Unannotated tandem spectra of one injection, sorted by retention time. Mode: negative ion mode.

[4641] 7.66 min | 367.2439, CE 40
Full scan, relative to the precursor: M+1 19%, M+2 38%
89.0652 96
95.0613 77
98.0382 83
301.7735 99
338.9824 100

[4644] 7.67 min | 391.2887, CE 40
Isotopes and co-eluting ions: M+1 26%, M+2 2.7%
59.0125 100
331.2665 2

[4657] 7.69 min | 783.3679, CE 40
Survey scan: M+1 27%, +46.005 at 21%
61.9870 100
63.9669 19
87.0566 19
164.9995 18
268.7703 20
301.8001 29
321.0381 18
664.7828 21
755.1313 22

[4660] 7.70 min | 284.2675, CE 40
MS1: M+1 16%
53.0001 5
61.9871 7
76.4416 4
105.3654 4
202.5012 5
284.2678 100

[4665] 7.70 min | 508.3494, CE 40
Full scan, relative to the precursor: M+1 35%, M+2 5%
61.9870 100
112.1319 17
225.2662 21
301.7932 25
317.9741 20

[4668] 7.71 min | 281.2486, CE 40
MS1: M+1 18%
70.3107 1
281.2484 100

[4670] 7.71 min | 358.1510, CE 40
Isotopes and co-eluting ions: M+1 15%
59.0096 54
59.0126 100
184.0426 69
301.7915 83

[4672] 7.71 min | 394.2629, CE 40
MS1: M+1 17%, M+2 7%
61.9870 100
135.9284 15
186.8597 17
301.7962 63
333.7715 16

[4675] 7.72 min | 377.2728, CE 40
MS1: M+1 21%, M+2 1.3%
121.3076 52
185.5103 55
210.5210 52
301.7981 100

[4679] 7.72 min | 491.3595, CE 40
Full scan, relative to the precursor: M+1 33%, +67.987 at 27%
82.9349 91
86.9970 93
192.0534 98
206.2081 99
227.9517 86
241.1951 83
249.3045 85
277.7497 83
286.2421 96
298.2688 86
301.8033 100
315.1722 100
329.8189 87
478.0643 95

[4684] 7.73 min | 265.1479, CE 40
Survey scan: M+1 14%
96.9588 100
158.1656 6
265.1481 92

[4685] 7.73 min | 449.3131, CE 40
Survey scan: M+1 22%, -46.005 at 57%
64.0291 31
105.4842 29
144.4481 29
174.6740 31
301.7811 100

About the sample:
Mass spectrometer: Thermo Q Exactive HF hybrid Orbitrap
Run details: run type: blank
Title: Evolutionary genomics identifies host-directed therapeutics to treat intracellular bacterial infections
